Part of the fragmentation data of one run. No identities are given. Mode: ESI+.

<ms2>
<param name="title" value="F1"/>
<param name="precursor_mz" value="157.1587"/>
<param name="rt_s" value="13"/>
<mz_array>125.003 97.008 106.992 111.968 129.979 78.998 115.964 53.940 70.942 74.938</mz_array>
<intensity_array>1.00 0.29 0.28 0.18 0.12 0.10 0.08 0.06 0.06 0.05</intensity_array>
</ms2>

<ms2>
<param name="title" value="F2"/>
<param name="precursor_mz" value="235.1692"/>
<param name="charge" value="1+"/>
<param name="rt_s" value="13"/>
<mz_array>211.927 212.964 113.964 53.940 199.927 229.939 84.960 181.916 131.974 201.943</mz_array>
<intensity_array>1.00 0.46 0.40 0.34 0.33 0.31 0.31 0.30 0.25 0.21</intensity_array>
</ms2>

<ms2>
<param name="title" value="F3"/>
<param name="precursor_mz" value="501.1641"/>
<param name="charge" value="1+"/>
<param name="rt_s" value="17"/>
<mz_array>262.077 501.164 244.066 203.052 80.948 263.080 62.982 132.987 82.945 200.077</mz_array>
<intensity_array>1.00 0.40 0.10 0.08 0.05 0.04 0.04 0.04 0.03 0.03</intensity_array>
</ms2>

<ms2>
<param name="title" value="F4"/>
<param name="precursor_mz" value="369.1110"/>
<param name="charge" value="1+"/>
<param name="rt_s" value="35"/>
<mz_array>369.111 222.043 240.054 56.965 178.054 196.064 176.038 183.033 204.032 201.043</mz_array>
<intensity_array>1.00 0.99 0.85 0.53 0.32 0.23 0.15 0.12 0.09 0.07</intensity_array>
</ms2>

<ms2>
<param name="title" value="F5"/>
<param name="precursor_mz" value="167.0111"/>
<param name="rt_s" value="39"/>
<mz_array>121.083 84.959 120.080 102.969 104.057 132.051 143.995 125.985 103.053 108.051</mz_array>
<intensity_array>1.00 0.62 0.37 0.08 0.04 0.03 0.02 0.02 0.02 0.02</intensity_array>
</ms2>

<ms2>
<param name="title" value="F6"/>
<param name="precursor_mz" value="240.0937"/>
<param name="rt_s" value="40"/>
<mz_array>240.094 169.057 151.047 152.031 206.041 84.960 180.025 234.960 123.052 223.067</mz_array>
<intensity_array>1.00 0.28 0.11 0.11 0.06 0.06 0.06 0.04 0.03 0.03</intensity_array>
</ms2>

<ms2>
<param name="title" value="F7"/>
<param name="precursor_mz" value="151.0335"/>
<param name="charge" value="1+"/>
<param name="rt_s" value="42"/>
<mz_array>128.018 100.024 146.029 105.003 118.034 86.992 82.014 68.982 119.017 123.013</mz_array>
<intensity_array>1.00 0.48 0.39 0.29 0.27 0.19 0.13 0.10 0.08 0.08</intensity_array>
</ms2>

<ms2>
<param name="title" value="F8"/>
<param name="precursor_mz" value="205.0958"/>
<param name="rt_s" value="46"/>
<mz_array>188.069 146.059 144.080 118.064 159.090 132.080 170.059 143.072 189.072 130.064</mz_array>
<intensity_array>1.00 0.80 0.15 0.13 0.09 0.07 0.06 0.02 0.02 0.02</intensity_array>
</ms2>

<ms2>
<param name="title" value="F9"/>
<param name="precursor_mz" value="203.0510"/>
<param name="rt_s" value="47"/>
<mz_array>203.051 157.075 130.064 185.079 60.045 184.968 84.959 186.089 162.006 89.915</mz_array>
<intensity_array>1.00 0.19 0.10 0.05 0.05 0.02 0.02 0.01 0.01 0.01</intensity_array>
</ms2>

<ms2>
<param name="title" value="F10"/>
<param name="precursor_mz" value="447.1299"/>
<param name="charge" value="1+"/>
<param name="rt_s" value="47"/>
<mz_array>261.053 447.130 279.063 249.059 192.032 217.063 215.048 430.104 174.021 235.074</mz_array>
<intensity_array>1.00 0.72 0.59 0.19 0.17 0.16 0.10 0.10 0.10 0.09</intensity_array>
</ms2>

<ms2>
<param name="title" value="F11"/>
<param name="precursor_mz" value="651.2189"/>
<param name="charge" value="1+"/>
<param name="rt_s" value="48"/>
<mz_array>447.130 261.053 279.063 448.132 249.059 430.104 402.109 217.063 192.032 243.042</mz_array>
<intensity_array>1.00 0.89 0.50 0.12 0.11 0.10 0.10 0.10 0.09 0.08</intensity_array>
</ms2>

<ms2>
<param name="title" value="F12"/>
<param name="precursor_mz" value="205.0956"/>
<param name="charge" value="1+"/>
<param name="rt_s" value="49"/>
<mz_array>188.069 146.059 144.080 118.064 159.091 132.080 170.059 205.095 130.065 189.072</mz_array>
<intensity_array>1.00 0.70 0.13 0.11 0.08 0.06 0.04 0.02 0.02 0.01</intensity_array>
</ms2>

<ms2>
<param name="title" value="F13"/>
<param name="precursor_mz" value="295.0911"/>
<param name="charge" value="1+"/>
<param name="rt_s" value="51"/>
<mz_array>295.091 176.055 120.043 108.055 90.976 164.919 261.041 96.921 272.950 271.952</mz_array>
<intensity_array>1.00 0.75 0.58 0.11 0.06 0.06 0.03 0.03 0.03 0.03</intensity_array>
</ms2>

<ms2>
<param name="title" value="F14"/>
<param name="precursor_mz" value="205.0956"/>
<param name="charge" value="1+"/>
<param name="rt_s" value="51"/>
<mz_array>188.069 146.059 144.080 118.064 159.091 132.080 170.059 189.072 143.072 130.064</mz_array>
<intensity_array>1.00 0.72 0.14 0.11 0.09 0.06 0.04 0.02 0.02 0.01</intensity_array>
</ms2>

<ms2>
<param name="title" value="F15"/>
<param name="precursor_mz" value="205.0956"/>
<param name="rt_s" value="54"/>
<mz_array>188.069 146.059 144.080 118.064 159.090 90.976 132.080 170.059 143.071 189.073</mz_array>
<intensity_array>1.00 0.68 0.13 0.10 0.10 0.06 0.05 0.05 0.02 0.02</intensity_array>
</ms2>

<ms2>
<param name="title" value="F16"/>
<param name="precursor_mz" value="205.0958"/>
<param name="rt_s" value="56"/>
<mz_array>188.069 146.059 90.976 144.080 118.064 159.090 132.080 170.059 181.949 60.045</mz_array>
<intensity_array>1.00 0.72 0.16 0.12 0.11 0.09 0.06 0.06 0.03 0.02</intensity_array>
</ms2>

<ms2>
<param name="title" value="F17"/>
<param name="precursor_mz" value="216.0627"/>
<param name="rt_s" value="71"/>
<mz_array>216.063 192.977 80.948 210.988 198.001 84.960 92.950 139.062 90.977 151.938</mz_array>
<intensity_array>1.00 0.31 0.16 0.08 0.07 0.06 0.05 0.04 0.04 0.04</intensity_array>
</ms2>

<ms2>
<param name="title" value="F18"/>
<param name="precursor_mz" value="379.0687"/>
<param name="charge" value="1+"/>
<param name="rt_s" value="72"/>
<mz_array>176.995 379.069 133.005 204.006 335.079 62.982 235.120 78.959 261.060 220.034</mz_array>
<intensity_array>1.00 0.52 0.23 0.09 0.07 0.07 0.05 0.05 0.04 0.03</intensity_array>
</ms2>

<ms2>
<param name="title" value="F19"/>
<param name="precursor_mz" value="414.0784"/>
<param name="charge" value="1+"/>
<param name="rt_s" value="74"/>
<mz_array>391.063 215.049 273.054 291.064 56.965 409.074 229.064 285.073 233.059 373.052</mz_array>
<intensity_array>1.00 0.54 0.50 0.41 0.38 0.31 0.31 0.28 0.24 0.18</intensity_array>
</ms2>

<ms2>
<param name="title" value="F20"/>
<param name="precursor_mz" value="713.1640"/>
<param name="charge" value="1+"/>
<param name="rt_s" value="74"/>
<mz_array>176.995 379.069 133.005 397.068 335.078 203.055 335.109 415.079 235.120 78.959</mz_array>
<intensity_array>1.00 0.99 0.18 0.10 0.08 0.08 0.07 0.06 0.05 0.05</intensity_array>
</ms2>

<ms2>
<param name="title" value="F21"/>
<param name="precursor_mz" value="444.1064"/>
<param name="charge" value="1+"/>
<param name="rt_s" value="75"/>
<mz_array>421.091 403.080 217.082 159.091 199.071 393.096 257.076 186.025 246.028 271.129</mz_array>
<intensity_array>1.00 0.57 0.31 0.16 0.15 0.14 0.12 0.11 0.11 0.09</intensity_array>
</ms2>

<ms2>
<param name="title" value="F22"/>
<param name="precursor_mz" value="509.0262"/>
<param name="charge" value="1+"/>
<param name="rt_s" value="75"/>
<mz_array>463.021 203.055 363.023 481.033 464.025 295.037 176.995 204.057 99.099 119.838</mz_array>
<intensity_array>1.00 0.77 0.27 0.08 0.05 0.05 0.05 0.02 0.02 0.02</intensity_array>
</ms2>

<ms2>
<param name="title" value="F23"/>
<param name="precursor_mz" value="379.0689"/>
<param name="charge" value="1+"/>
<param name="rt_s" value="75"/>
<mz_array>176.995 379.069 133.006 335.080 62.982 204.006 78.959 235.120 261.060 314.925</mz_array>
<intensity_array>1.00 0.59 0.23 0.10 0.09 0.08 0.05 0.05 0.04 0.03</intensity_array>
</ms2>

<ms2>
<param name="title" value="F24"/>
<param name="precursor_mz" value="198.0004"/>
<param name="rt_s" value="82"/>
<mz_array>174.985 198.000 125.002 85.029 156.974 176.013 158.002 106.992 145.049 74.931</mz_array>
<intensity_array>1.00 0.34 0.12 0.06 0.05 0.05 0.05 0.05 0.03 0.02</intensity_array>
</ms2>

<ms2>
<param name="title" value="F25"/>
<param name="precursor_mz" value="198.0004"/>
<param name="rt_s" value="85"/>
<mz_array>174.985 198.000 125.002 156.974 85.029 106.992 176.013 74.931 158.003 145.049</mz_array>
<intensity_array>1.00 0.40 0.12 0.05 0.05 0.05 0.04 0.04 0.03 0.03</intensity_array>
</ms2>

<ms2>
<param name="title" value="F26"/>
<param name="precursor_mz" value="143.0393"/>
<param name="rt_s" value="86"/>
<mz_array>79.018 88.023 84.960 70.013 56.965 120.023 102.970 97.008 97.029 120.980</mz_array>
<intensity_array>1.00 0.52 0.24 0.14 0.13 0.12 0.04 0.02 0.02 0.01</intensity_array>
</ms2>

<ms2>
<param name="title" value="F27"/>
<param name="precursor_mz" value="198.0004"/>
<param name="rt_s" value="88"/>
<mz_array>174.985 198.000 125.002 176.012 156.974 85.029 158.003 74.931 145.049 106.992</mz_array>
<intensity_array>1.00 0.36 0.10 0.06 0.06 0.05 0.05 0.03 0.03 0.02</intensity_array>
</ms2>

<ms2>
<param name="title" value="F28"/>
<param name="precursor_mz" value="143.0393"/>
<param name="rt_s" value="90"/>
<mz_array>79.018 88.023 84.960 70.013 56.965 120.023 102.970 97.028 97.008 120.980</mz_array>
<intensity_array>1.00 0.49 0.22 0.15 0.12 0.11 0.04 0.02 0.02 0.01</intensity_array>
</ms2>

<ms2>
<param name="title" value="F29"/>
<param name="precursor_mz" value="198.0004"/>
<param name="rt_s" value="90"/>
<mz_array>174.985 198.000 125.002 156.974 176.013 106.992 158.003 85.028 74.931 179.990</mz_array>
<intensity_array>1.00 0.40 0.11 0.07 0.05 0.04 0.03 0.03 0.03 0.02</intensity_array>
</ms2>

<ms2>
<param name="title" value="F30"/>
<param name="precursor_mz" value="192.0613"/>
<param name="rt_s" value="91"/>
<mz_array>128.019 146.029 100.024 110.008 86.993 105.003 82.014 118.035 151.035 68.983</mz_array>
<intensity_array>1.00 0.35 0.14 0.09 0.07 0.07 0.06 0.06 0.04 0.03</intensity_array>
</ms2>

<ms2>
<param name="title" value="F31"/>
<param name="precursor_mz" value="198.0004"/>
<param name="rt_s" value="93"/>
<mz_array>174.984 198.000 125.002 106.991 176.013 156.974 158.003 74.931 85.029 145.049</mz_array>
<intensity_array>1.00 0.35 0.12 0.06 0.06 0.05 0.05 0.03 0.03 0.02</intensity_array>
</ms2>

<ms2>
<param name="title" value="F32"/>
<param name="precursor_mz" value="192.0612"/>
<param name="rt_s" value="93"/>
<mz_array>128.019 146.029 100.024 110.008 86.993 105.003 118.035 82.014 68.983 151.035</mz_array>
<intensity_array>1.00 0.32 0.16 0.09 0.07 0.07 0.06 0.06 0.04 0.04</intensity_array>
</ms2>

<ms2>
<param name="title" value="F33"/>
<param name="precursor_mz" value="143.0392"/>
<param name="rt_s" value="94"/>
<mz_array>79.018 88.023 84.960 70.013 56.965 120.023 102.970 97.008 97.028 61.008</mz_array>
<intensity_array>1.00 0.49 0.20 0.16 0.12 0.11 0.04 0.02 0.02 0.01</intensity_array>
</ms2>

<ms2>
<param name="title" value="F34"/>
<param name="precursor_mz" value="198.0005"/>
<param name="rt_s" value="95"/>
<mz_array>174.984 198.000 125.002 158.003 176.013 106.992 156.974 85.028 74.931 144.966</mz_array>
<intensity_array>1.00 0.36 0.14 0.06 0.06 0.06 0.06 0.04 0.03 0.02</intensity_array>
</ms2>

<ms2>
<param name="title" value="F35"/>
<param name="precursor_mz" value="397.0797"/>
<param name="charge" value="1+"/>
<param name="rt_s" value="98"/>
<mz_array>353.090 78.959 279.071 144.003 204.006 397.080 238.044 180.039 176.995 253.130</mz_array>
<intensity_array>1.00 0.38 0.25 0.17 0.15 0.15 0.10 0.10 0.10 0.09</intensity_array>
</ms2>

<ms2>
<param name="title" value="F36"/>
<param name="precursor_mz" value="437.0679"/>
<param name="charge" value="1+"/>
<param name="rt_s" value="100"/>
<mz_array>192.033 347.073 365.083 210.043 250.018 291.065 273.053 56.965 329.062 409.073</mz_array>
<intensity_array>1.00 0.94 0.92 0.66 0.57 0.53 0.46 0.39 0.36 0.30</intensity_array>
</ms2>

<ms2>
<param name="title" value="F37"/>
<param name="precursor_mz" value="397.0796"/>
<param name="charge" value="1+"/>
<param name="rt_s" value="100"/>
<mz_array>353.090 78.959 279.071 144.003 397.082 176.995 204.006 238.045 253.130 180.039</mz_array>
<intensity_array>1.00 0.33 0.23 0.18 0.11 0.10 0.10 0.09 0.08 0.07</intensity_array>
</ms2>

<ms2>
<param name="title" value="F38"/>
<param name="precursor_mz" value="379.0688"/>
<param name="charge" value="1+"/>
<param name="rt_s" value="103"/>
<mz_array>379.069 264.006 204.006 78.959 220.016 275.112 160.033 261.061 220.035 62.982</mz_array>
<intensity_array>1.00 0.94 0.64 0.56 0.27 0.22 0.17 0.09 0.07 0.06</intensity_array>
</ms2>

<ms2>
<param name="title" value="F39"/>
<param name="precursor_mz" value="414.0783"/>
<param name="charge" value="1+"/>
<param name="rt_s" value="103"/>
<mz_array>409.073 313.085 391.062 56.965 331.095 295.075 273.054 327.065 363.069 255.044</mz_array>
<intensity_array>1.00 0.81 0.37 0.19 0.16 0.15 0.15 0.10 0.09 0.09</intensity_array>
</ms2>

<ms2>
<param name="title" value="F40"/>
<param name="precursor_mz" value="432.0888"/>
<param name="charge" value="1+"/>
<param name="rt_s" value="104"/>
<mz_array>409.073 313.085 391.062 273.054 327.065 363.067 56.965 295.075 255.044 331.095</mz_array>
<intensity_array>1.00 0.57 0.32 0.14 0.09 0.08 0.08 0.08 0.07 0.07</intensity_array>
</ms2>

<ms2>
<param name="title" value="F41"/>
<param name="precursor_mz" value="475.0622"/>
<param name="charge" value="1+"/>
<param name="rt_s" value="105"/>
<mz_array>429.030 411.020 347.058 56.965 365.069 271.027 447.041 393.008 430.037 303.068</mz_array>
<intensity_array>1.00 0.34 0.24 0.17 0.14 0.12 0.06 0.05 0.05 0.04</intensity_array>
</ms2>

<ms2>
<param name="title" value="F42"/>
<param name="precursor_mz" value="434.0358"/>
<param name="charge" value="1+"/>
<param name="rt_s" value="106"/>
<mz_array>429.030 411.020 347.058 56.965 365.070 271.028 321.081 430.035 289.036 90.977</mz_array>
<intensity_array>1.00 0.37 0.27 0.24 0.20 0.10 0.08 0.06 0.06 0.05</intensity_array>
</ms2>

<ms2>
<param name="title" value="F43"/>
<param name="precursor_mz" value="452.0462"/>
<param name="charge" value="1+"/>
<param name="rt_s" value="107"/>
<mz_array>429.031 411.020 56.965 347.058 365.069 271.028 430.034 447.041 329.045 354.876</mz_array>
<intensity_array>1.00 0.31 0.20 0.20 0.14 0.09 0.08 0.06 0.06 0.05</intensity_array>
</ms2>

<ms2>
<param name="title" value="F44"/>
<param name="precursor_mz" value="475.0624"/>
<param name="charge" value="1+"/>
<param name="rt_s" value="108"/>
<mz_array>429.030 411.020 347.058 56.965 365.068 271.027 329.048 430.036 321.078 447.043</mz_array>
<intensity_array>1.00 0.31 0.22 0.17 0.13 0.10 0.06 0.06 0.05 0.05</intensity_array>
</ms2>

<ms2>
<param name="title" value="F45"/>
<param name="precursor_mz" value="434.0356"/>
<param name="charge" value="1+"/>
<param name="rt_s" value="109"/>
<mz_array>429.031 411.020 347.059 56.965 365.067 271.027 361.038 90.977 329.049 430.035</mz_array>
<intensity_array>1.00 0.34 0.29 0.22 0.20 0.11 0.10 0.10 0.08 0.08</intensity_array>
</ms2>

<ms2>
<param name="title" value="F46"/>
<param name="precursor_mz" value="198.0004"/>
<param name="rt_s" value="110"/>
<mz_array>174.985 198.000 125.002 176.013 158.002 106.992 156.974 74.931 85.029 97.008</mz_array>
<intensity_array>1.00 0.40 0.16 0.08 0.07 0.06 0.04 0.04 0.03 0.02</intensity_array>
</ms2>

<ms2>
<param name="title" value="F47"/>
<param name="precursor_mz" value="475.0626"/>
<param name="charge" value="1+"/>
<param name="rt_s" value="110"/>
<mz_array>429.031 411.020 347.058 365.070 56.965 271.027 447.042 321.079 393.008 303.069</mz_array>
<intensity_array>1.00 0.29 0.21 0.15 0.14 0.12 0.06 0.05 0.05 0.05</intensity_array>
</ms2>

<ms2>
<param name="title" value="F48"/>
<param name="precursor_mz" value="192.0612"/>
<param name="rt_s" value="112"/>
<mz_array>128.019 146.029 100.024 110.008 105.003 82.014 86.993 118.035 151.035 68.983</mz_array>
<intensity_array>1.00 0.33 0.16 0.09 0.07 0.07 0.06 0.06 0.04 0.03</intensity_array>
</ms2>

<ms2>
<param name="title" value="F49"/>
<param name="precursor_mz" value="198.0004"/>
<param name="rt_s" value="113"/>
<mz_array>174.984 198.000 125.002 158.003 176.012 106.992 156.974 74.931 97.008 126.955</mz_array>
<intensity_array>1.00 0.40 0.17 0.07 0.06 0.06 0.06 0.04 0.03 0.02</intensity_array>
</ms2>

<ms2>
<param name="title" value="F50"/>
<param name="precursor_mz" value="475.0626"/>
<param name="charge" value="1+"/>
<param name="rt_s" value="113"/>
<mz_array>429.031 411.020 347.058 56.965 365.068 271.027 447.041 361.038 393.011 321.080</mz_array>
<intensity_array>1.00 0.34 0.22 0.20 0.15 0.10 0.06 0.06 0.06 0.05</intensity_array>
</ms2>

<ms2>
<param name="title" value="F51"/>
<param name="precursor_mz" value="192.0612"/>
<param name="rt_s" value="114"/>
<mz_array>128.019 146.029 100.024 110.008 105.003 118.035 86.993 82.014 151.035 68.983</mz_array>
<intensity_array>1.00 0.34 0.15 0.09 0.07 0.06 0.06 0.06 0.05 0.04</intensity_array>
</ms2>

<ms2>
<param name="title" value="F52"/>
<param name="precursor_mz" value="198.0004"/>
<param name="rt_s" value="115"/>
<mz_array>174.985 198.000 125.002 106.992 176.013 158.002 156.974 74.931 144.965 192.994</mz_array>
<intensity_array>1.00 0.34 0.17 0.06 0.05 0.04 0.04 0.03 0.03 0.02</intensity_array>
</ms2>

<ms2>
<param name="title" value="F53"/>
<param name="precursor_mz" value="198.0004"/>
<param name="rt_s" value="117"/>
<mz_array>174.984 198.000 125.002 106.992 176.013 158.003 156.974 126.955 74.931 179.990</mz_array>
<intensity_array>1.00 0.35 0.16 0.07 0.06 0.05 0.04 0.03 0.03 0.02</intensity_array>
</ms2>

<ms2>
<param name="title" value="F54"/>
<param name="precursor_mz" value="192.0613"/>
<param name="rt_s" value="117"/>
<mz_array>128.019 146.029 100.024 110.008 105.003 86.993 118.035 82.014 151.035 68.983</mz_array>
<intensity_array>1.00 0.33 0.14 0.10 0.07 0.07 0.06 0.06 0.04 0.04</intensity_array>
</ms2>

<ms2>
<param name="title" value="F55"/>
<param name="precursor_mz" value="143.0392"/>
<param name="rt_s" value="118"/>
<mz_array>79.018 88.023 70.013 84.960 56.965 120.023 102.970 97.028 97.008 61.008</mz_array>
<intensity_array>1.00 0.48 0.16 0.13 0.11 0.07 0.02 0.02 0.01 0.01</intensity_array>
</ms2>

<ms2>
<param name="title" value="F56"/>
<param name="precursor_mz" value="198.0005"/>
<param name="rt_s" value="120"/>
<mz_array>174.985 198.000 125.002 106.992 176.013 156.974 158.003 74.931 126.955 97.008</mz_array>
<intensity_array>1.00 0.35 0.21 0.09 0.07 0.07 0.06 0.04 0.03 0.02</intensity_array>
</ms2>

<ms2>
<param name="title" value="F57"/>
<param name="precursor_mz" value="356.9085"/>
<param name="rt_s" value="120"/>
<mz_array>90.977 288.921 220.934 263.018 262.024 261.022 338.866 315.878 320.859 128.013</mz_array>
<intensity_array>1.00 0.56 0.49 0.07 0.07 0.05 0.04 0.04 0.03 0.03</intensity_array>
</ms2>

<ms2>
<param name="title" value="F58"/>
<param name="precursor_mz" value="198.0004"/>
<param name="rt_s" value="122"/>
<mz_array>174.985 198.000 125.002 176.013 158.003 106.992 156.974 74.931 97.007 144.965</mz_array>
<intensity_array>1.00 0.38 0.18 0.08 0.06 0.06 0.06 0.03 0.03 0.02</intensity_array>
</ms2>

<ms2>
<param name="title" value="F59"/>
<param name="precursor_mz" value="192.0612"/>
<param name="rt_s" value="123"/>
<mz_array>128.019 146.029 100.024 110.008 105.003 86.993 118.035 82.014 151.035 68.983</mz_array>
<intensity_array>1.00 0.36 0.15 0.09 0.07 0.07 0.06 0.06 0.04 0.03</intensity_array>
</ms2>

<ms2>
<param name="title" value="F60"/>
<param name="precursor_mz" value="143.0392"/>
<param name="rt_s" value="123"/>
<mz_array>79.018 88.023 70.013 56.965 84.960 120.023 102.970 97.028 97.008 61.008</mz_array>
<intensity_array>1.00 0.46 0.16 0.12 0.11 0.06 0.02 0.02 0.01 0.01</intensity_array>
</ms2>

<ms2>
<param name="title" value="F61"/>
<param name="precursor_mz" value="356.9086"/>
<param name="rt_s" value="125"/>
<mz_array>90.977 288.921 220.934 328.893 263.018 306.911 57.020</mz_array>
<intensity_array>1.00 0.48 0.43 0.04 0.04 0.04 0.02</intensity_array>
</ms2>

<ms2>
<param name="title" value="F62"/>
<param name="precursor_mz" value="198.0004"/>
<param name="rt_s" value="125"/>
<mz_array>174.985 198.001 125.002 158.003 106.992 176.013 74.931 156.974 115.964 97.008</mz_array>
<intensity_array>1.00 0.34 0.19 0.08 0.08 0.08 0.05 0.05 0.02 0.02</intensity_array>
</ms2>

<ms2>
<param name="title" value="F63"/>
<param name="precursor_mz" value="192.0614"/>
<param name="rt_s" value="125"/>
<mz_array>128.019 146.029 100.024 110.008 105.003 86.993 118.035 82.014 151.035 68.983</mz_array>
<intensity_array>1.00 0.33 0.15 0.10 0.07 0.07 0.06 0.06 0.05 0.04</intensity_array>
</ms2>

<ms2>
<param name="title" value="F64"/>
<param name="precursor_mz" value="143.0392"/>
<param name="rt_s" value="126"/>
<mz_array>79.018 88.023 70.013 56.965 84.960 120.023 102.970 97.028 97.008 61.008</mz_array>
<intensity_array>1.00 0.47 0.16 0.12 0.10 0.06 0.02 0.01 0.01 0.01</intensity_array>
</ms2>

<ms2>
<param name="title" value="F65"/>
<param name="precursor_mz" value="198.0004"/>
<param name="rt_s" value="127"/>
<mz_array>174.984 198.000 125.002 176.013 106.992 158.002 156.974 126.955 74.931 97.008</mz_array>
<intensity_array>1.00 0.42 0.17 0.08 0.07 0.07 0.05 0.04 0.03 0.03</intensity_array>
</ms2>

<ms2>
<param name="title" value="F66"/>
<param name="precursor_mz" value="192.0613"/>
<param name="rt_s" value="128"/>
<mz_array>128.019 146.029 100.024 110.008 105.003 86.993 118.035 82.014 151.035 68.983</mz_array>
<intensity_array>1.00 0.35 0.15 0.09 0.07 0.07 0.07 0.06 0.05 0.03</intensity_array>
</ms2>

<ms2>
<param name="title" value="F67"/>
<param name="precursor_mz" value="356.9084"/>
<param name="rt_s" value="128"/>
<mz_array>90.977 288.922 220.934 270.199 320.857 84.960 214.034 141.013 54.077</mz_array>
<intensity_array>1.00 0.48 0.38 0.04 0.03 0.03 0.03 0.02 0.02</intensity_array>
</ms2>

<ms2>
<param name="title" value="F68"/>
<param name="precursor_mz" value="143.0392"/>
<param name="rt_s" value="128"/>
<mz_array>79.018 88.023 70.013 56.965 84.960 120.023 102.970 97.008 61.008 97.028</mz_array>
<intensity_array>1.00 0.45 0.17 0.12 0.09 0.06 0.02 0.01 0.01 0.01</intensity_array>
</ms2>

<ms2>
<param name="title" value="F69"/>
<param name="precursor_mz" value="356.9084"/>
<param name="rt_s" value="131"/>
<mz_array>90.977 288.922 220.934 288.954 302.757 210.149 111.042 144.020</mz_array>
<intensity_array>1.00 0.58 0.43 0.04 0.03 0.03 0.03 0.03</intensity_array>
</ms2>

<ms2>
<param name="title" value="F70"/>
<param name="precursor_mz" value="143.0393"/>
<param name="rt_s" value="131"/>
<mz_array>79.018 88.023 70.013 56.965 84.960 120.023 102.970 61.008 97.028 97.008</mz_array>
<intensity_array>1.00 0.44 0.17 0.12 0.09 0.06 0.02 0.02 0.01 0.01</intensity_array>
</ms2>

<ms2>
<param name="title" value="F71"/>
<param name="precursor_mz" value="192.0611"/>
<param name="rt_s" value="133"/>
<mz_array>128.019 146.029 100.024 110.008 86.993 105.003 118.035 82.014 151.035 68.983</mz_array>
<intensity_array>1.00 0.35 0.15 0.10 0.07 0.07 0.06 0.05 0.05 0.04</intensity_array>
</ms2>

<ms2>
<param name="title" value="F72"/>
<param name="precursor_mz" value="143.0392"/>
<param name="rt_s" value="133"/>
<mz_array>79.018 88.023 70.013 56.965 84.960 120.023 102.970 97.008 61.008 97.028</mz_array>
<intensity_array>1.00 0.44 0.15 0.12 0.08 0.06 0.01 0.01 0.01 0.01</intensity_array>
</ms2>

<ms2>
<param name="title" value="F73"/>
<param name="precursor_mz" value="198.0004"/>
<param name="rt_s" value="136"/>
<mz_array>174.985 198.000 125.002 106.992 158.002 176.012 156.974 74.931 115.964 126.956</mz_array>
<intensity_array>1.00 0.34 0.18 0.08 0.08 0.07 0.05 0.05 0.03 0.02</intensity_array>
</ms2>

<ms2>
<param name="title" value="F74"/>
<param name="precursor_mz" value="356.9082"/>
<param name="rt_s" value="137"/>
<mz_array>90.977 288.921 220.934 198.051 288.954 158.822 261.738 114.090 193.005 227.099</mz_array>
<intensity_array>1.00 0.53 0.50 0.04 0.04 0.03 0.03 0.03 0.03 0.03</intensity_array>
</ms2>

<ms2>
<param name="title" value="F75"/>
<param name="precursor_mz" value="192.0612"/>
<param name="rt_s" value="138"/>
<mz_array>128.019 146.030 100.024 110.008 105.003 86.993 82.014 118.035 151.035 68.983</mz_array>
<intensity_array>1.00 0.35 0.15 0.09 0.07 0.07 0.06 0.06 0.05 0.04</intensity_array>
</ms2>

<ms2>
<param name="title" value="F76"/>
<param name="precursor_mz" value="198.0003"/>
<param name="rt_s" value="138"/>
<mz_array>174.985 198.000 125.002 176.013 106.992 158.003 74.931 156.974 115.964 97.007</mz_array>
<intensity_array>1.00 0.37 0.26 0.10 0.08 0.08 0.06 0.04 0.03 0.03</intensity_array>
</ms2>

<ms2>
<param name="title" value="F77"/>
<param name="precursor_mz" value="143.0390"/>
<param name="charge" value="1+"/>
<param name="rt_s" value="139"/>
<mz_array>79.018 88.023 70.013 56.965 84.960 120.023 97.028 97.008 102.970 61.008</mz_array>
<intensity_array>1.00 0.47 0.16 0.14 0.07 0.06 0.02 0.01 0.01 0.01</intensity_array>
</ms2>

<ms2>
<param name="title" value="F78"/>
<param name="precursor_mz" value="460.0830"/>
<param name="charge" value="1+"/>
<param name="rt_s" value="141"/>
<mz_array>419.057 262.005 190.020 363.068 437.068 172.010 243.994 84.960 278.033 234.010</mz_array>
<intensity_array>1.00 0.61 0.46 0.41 0.34 0.29 0.27 0.26 0.22 0.22</intensity_array>
</ms2>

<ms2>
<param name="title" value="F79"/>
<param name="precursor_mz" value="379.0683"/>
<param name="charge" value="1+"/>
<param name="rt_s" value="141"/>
<mz_array>204.006 379.069 238.027 62.982 264.006 78.959 317.069 119.985 220.016 211.016</mz_array>
<intensity_array>1.00 0.83 0.39 0.12 0.03 0.02 0.02 0.02 0.02 0.01</intensity_array>
</ms2>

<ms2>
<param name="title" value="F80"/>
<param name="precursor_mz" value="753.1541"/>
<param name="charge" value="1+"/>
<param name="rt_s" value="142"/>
<mz_array>707.150 190.020 363.068 532.087 252.021 375.035 172.010 321.094 234.010 550.098</mz_array>
<intensity_array>1.00 0.59 0.40 0.35 0.34 0.32 0.30 0.28 0.28 0.27</intensity_array>
</ms2>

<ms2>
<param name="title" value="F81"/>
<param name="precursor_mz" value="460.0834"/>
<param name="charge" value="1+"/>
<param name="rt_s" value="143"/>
<mz_array>419.057 262.005 190.020 437.068 363.068 172.010 243.995 84.960 278.033 301.067</mz_array>
<intensity_array>1.00 0.50 0.39 0.35 0.34 0.28 0.26 0.22 0.21 0.20</intensity_array>
</ms2>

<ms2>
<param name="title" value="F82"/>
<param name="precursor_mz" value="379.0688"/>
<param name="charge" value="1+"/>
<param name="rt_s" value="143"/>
<mz_array>204.006 379.069 238.027 62.982 78.959 314.926 264.006 211.015 317.068 119.985</mz_array>
<intensity_array>1.00 0.86 0.42 0.12 0.03 0.03 0.03 0.03 0.02 0.02</intensity_array>
</ms2>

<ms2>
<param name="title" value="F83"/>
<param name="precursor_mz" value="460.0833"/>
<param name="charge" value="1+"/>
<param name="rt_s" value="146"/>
<mz_array>419.057 262.005 190.020 363.068 437.068 243.995 172.010 278.033 84.960 234.011</mz_array>
<intensity_array>1.00 0.65 0.52 0.43 0.39 0.35 0.30 0.28 0.26 0.24</intensity_array>
</ms2>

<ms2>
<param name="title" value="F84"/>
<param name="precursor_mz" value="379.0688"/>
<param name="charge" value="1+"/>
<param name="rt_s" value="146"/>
<mz_array>204.006 379.069 238.027 314.925 62.982 286.932 268.921 296.916 119.984 314.890</mz_array>
<intensity_array>1.00 0.84 0.29 0.18 0.11 0.08 0.04 0.04 0.04 0.04</intensity_array>
</ms2>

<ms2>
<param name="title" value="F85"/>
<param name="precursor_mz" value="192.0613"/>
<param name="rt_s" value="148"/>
<mz_array>128.019 146.030 100.024 110.008 105.003 118.035 82.014 86.993 151.035 68.983</mz_array>
<intensity_array>1.00 0.36 0.15 0.09 0.07 0.07 0.06 0.05 0.05 0.04</intensity_array>
</ms2>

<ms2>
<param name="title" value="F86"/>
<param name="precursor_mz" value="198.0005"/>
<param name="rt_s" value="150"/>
<mz_array>174.985 198.001 125.002 158.003 176.013 106.992 156.974 74.931 115.964 126.955</mz_array>
<intensity_array>1.00 0.40 0.29 0.11 0.11 0.10 0.05 0.05 0.05 0.04</intensity_array>
</ms2>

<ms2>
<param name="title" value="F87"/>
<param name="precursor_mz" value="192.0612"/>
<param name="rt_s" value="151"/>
<mz_array>128.019 146.030 100.024 110.008 105.003 86.993 118.035 82.014 151.035 68.983</mz_array>
<intensity_array>1.00 0.32 0.17 0.10 0.08 0.07 0.06 0.06 0.04 0.04</intensity_array>
</ms2>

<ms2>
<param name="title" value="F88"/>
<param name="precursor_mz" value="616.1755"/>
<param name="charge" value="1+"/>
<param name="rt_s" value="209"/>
<mz_array>616.175 557.162 498.149 558.165 499.154 497.141 459.716 150.094</mz_array>
<intensity_array>1.00 0.45 0.24 0.06 0.03 0.02 0.01 0.01</intensity_array>
</ms2>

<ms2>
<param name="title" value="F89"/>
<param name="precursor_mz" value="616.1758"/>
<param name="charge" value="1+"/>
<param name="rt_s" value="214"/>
<mz_array>616.175 557.161 498.148 558.170 90.976 254.980 292.094 132.910 129.123 64.969</mz_array>
<intensity_array>1.00 0.57 0.28 0.04 0.02 0.02 0.02 0.02 0.02 0.02</intensity_array>
</ms2>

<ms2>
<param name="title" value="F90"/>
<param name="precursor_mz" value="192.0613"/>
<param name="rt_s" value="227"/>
<mz_array>128.019 146.029 100.024 110.008 105.003 86.993 118.035 82.014 151.035 68.983</mz_array>
<intensity_array>1.00 0.34 0.17 0.09 0.07 0.07 0.07 0.06 0.06 0.04</intensity_array>
</ms2>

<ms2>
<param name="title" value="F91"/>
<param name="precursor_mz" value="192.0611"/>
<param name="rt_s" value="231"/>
<mz_array>128.019 146.029 100.024 110.008 86.993 105.003 118.035 82.014 151.035 68.983</mz_array>
<intensity_array>1.00 0.36 0.16 0.09 0.07 0.07 0.07 0.06 0.06 0.04</intensity_array>
</ms2>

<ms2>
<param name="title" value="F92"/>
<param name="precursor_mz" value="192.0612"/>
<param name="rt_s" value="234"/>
<mz_array>128.019 146.029 100.024 110.008 105.003 86.993 118.035 82.014 151.035 68.983</mz_array>
<intensity_array>1.00 0.34 0.16 0.10 0.08 0.08 0.07 0.06 0.06 0.04</intensity_array>
</ms2>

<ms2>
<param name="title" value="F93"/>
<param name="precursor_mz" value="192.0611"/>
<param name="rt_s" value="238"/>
<mz_array>128.019 146.029 100.024 110.008 105.003 86.993 118.035 82.014 151.035 68.983</mz_array>
<intensity_array>1.00 0.34 0.15 0.09 0.08 0.07 0.07 0.07 0.05 0.04</intensity_array>
</ms2>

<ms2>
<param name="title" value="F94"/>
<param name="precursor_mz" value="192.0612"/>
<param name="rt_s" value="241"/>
<mz_array>128.019 146.029 100.024 110.008 86.993 105.003 82.014 118.035 151.035 68.983</mz_array>
<intensity_array>1.00 0.34 0.16 0.10 0.08 0.07 0.07 0.07 0.05 0.04</intensity_array>
</ms2>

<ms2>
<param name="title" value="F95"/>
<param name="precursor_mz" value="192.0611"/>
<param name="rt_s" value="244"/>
<mz_array>128.019 146.029 100.024 110.008 105.003 86.993 118.035 82.014 151.035 68.983</mz_array>
<intensity_array>1.00 0.33 0.15 0.10 0.08 0.08 0.07 0.06 0.05 0.04</intensity_array>
</ms2>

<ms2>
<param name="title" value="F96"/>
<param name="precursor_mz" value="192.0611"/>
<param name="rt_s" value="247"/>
<mz_array>128.019 146.029 100.024 110.008 86.993 105.003 118.035 82.014 151.035 68.983</mz_array>
<intensity_array>1.00 0.35 0.15 0.10 0.08 0.07 0.07 0.06 0.06 0.04</intensity_array>
</ms2>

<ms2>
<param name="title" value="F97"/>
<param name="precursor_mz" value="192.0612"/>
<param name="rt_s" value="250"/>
<mz_array>128.019 146.029 100.024 110.008 105.003 86.993 82.014 118.035 151.035 68.983</mz_array>
<intensity_array>1.00 0.34 0.16 0.09 0.07 0.07 0.07 0.07 0.06 0.04</intensity_array>
</ms2>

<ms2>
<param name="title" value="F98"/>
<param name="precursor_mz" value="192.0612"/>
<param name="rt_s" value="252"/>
<mz_array>128.019 146.030 100.024 110.008 105.003 86.993 118.035 82.014 151.035 68.983</mz_array>
<intensity_array>1.00 0.33 0.16 0.09 0.08 0.08 0.07 0.06 0.06 0.04</intensity_array>
</ms2>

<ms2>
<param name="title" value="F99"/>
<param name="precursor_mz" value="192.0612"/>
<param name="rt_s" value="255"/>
<mz_array>128.019 146.029 100.024 110.008 105.003 86.993 118.035 151.035 82.014 68.983</mz_array>
<intensity_array>1.00 0.32 0.16 0.09 0.07 0.07 0.07 0.06 0.06 0.04</intensity_array>
</ms2>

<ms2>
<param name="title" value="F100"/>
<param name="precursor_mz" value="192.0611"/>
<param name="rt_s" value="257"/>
<mz_array>128.019 146.029 100.024 110.008 105.003 86.993 118.035 82.014 151.035 68.983</mz_array>
<intensity_array>1.00 0.36 0.16 0.09 0.08 0.08 0.07 0.07 0.06 0.04</intensity_array>
</ms2>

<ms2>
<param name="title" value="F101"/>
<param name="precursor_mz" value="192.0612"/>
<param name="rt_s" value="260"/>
<mz_array>128.019 146.029 100.024 110.008 105.003 86.993 118.035 151.035 82.014 68.983</mz_array>
<intensity_array>1.00 0.35 0.16 0.10 0.08 0.07 0.07 0.07 0.06 0.04</intensity_array>
</ms2>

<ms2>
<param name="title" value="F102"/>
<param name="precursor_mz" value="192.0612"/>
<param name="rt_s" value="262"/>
<mz_array>128.019 146.030 100.024 110.008 105.003 86.993 118.035 82.014 151.035 68.983</mz_array>
<intensity_array>1.00 0.34 0.16 0.10 0.07 0.07 0.07 0.06 0.06 0.04</intensity_array>
</ms2>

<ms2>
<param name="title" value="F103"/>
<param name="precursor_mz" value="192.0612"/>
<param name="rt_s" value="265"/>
<mz_array>128.019 146.030 100.024 110.008 105.003 86.993 82.014 151.035 118.035 68.983</mz_array>
<intensity_array>1.00 0.35 0.15 0.10 0.08 0.07 0.07 0.06 0.06 0.04</intensity_array>
</ms2>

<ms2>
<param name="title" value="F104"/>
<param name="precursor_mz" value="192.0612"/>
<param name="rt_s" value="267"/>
<mz_array>128.019 146.029 100.024 110.008 105.003 86.993 118.035 151.035 82.014 68.983</mz_array>
<intensity_array>1.00 0.35 0.16 0.09 0.07 0.07 0.07 0.06 0.06 0.05</intensity_array>
</ms2>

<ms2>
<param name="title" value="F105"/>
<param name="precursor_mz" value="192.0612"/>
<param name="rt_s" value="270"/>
<mz_array>128.019 146.029 100.024 110.008 86.993 105.003 118.035 151.035 82.014 68.983</mz_array>
<intensity_array>1.00 0.32 0.16 0.10 0.07 0.07 0.07 0.06 0.06 0.04</intensity_array>
</ms2>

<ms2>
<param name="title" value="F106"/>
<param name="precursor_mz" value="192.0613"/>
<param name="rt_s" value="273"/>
<mz_array>128.019 146.029 100.024 110.008 105.003 86.993 118.035 82.014 151.035 68.983</mz_array>
<intensity_array>1.00 0.34 0.17 0.10 0.08 0.07 0.07 0.07 0.07 0.04</intensity_array>
</ms2>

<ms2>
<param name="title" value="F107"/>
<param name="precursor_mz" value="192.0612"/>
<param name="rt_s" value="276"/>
<mz_array>128.019 146.029 100.024 110.008 86.993 105.003 118.035 82.014 151.035 68.983</mz_array>
<intensity_array>1.00 0.35 0.17 0.09 0.08 0.08 0.07 0.06 0.06 0.04</intensity_array>
</ms2>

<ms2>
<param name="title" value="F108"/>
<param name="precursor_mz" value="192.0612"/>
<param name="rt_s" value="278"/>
<mz_array>128.019 146.029 100.024 110.008 105.003 86.993 118.035 82.014 151.035 68.983</mz_array>
<intensity_array>1.00 0.32 0.16 0.09 0.08 0.07 0.07 0.06 0.06 0.04</intensity_array>
</ms2>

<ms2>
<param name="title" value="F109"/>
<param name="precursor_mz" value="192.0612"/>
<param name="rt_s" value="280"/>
<mz_array>128.019 146.029 100.024 110.008 86.993 105.003 118.035 151.035 82.014 68.983</mz_array>
<intensity_array>1.00 0.33 0.16 0.09 0.08 0.07 0.07 0.06 0.06 0.04</intensity_array>
</ms2>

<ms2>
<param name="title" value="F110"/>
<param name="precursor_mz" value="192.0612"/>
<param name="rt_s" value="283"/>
<mz_array>128.019 146.029 100.024 110.008 86.993 105.003 151.035 118.035 82.014 68.983</mz_array>
<intensity_array>1.00 0.35 0.16 0.09 0.08 0.08 0.07 0.06 0.06 0.04</intensity_array>
</ms2>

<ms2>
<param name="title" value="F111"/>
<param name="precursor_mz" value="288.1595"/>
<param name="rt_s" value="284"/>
<mz_array>90.977 220.934 184.073 104.107 277.154 131.001 56.965 112.991 57.070 86.097</mz_array>
<intensity_array>1.00 0.31 0.13 0.09 0.06 0.06 0.06 0.03 0.03 0.03</intensity_array>
</ms2>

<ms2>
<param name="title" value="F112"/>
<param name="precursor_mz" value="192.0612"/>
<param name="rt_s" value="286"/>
<mz_array>128.019 146.029 100.024 110.008 105.003 86.993 151.035 118.035 82.014 68.983</mz_array>
<intensity_array>1.00 0.35 0.15 0.09 0.08 0.07 0.06 0.06 0.06 0.04</intensity_array>
</ms2>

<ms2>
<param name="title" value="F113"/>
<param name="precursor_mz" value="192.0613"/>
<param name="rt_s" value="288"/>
<mz_array>128.019 146.030 100.024 110.008 86.993 105.003 151.035 118.035 82.014 68.983</mz_array>
<intensity_array>1.00 0.36 0.16 0.09 0.08 0.08 0.07 0.07 0.06 0.04</intensity_array>
</ms2>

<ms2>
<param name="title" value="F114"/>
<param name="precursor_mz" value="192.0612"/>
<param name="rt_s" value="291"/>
<mz_array>128.019 146.029 100.024 110.008 105.003 86.993 118.035 151.035 82.014 68.983</mz_array>
<intensity_array>1.00 0.35 0.16 0.09 0.08 0.07 0.07 0.07 0.06 0.04</intensity_array>
</ms2>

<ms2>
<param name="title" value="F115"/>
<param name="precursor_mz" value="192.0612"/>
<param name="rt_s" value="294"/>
<mz_array>128.019 146.029 100.024 110.008 105.003 86.993 118.035 151.035 82.014 68.983</mz_array>
<intensity_array>1.00 0.35 0.15 0.09 0.08 0.07 0.07 0.07 0.06 0.04</intensity_array>
</ms2>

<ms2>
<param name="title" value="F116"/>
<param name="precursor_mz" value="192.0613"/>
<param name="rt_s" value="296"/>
<mz_array>128.019 146.029 100.024 110.008 105.003 118.035 151.035 86.993 82.014 68.983</mz_array>
<intensity_array>1.00 0.35 0.15 0.10 0.08 0.07 0.07 0.06 0.06 0.04</intensity_array>
</ms2>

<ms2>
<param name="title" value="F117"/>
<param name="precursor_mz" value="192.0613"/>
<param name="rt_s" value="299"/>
<mz_array>128.019 146.029 100.024 110.008 105.003 86.993 151.035 118.035 82.014 68.983</mz_array>
<intensity_array>1.00 0.36 0.16 0.10 0.07 0.07 0.07 0.07 0.06 0.04</intensity_array>
</ms2>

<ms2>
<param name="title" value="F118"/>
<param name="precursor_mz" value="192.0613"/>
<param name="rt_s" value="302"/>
<mz_array>128.019 146.029 100.024 110.008 105.003 86.993 151.035 82.014 118.035 68.983</mz_array>
<intensity_array>1.00 0.34 0.16 0.09 0.07 0.07 0.07 0.06 0.06 0.04</intensity_array>
</ms2>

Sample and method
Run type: medium control
Material: cancer cell extract
Method: positive mode LC-MS, Q Exactive
Dataset: Identification of a high-order synergistic combination of repurposed drugs to treat sunitinib-resistant renal cell carcinoma
Tags: cancer cells
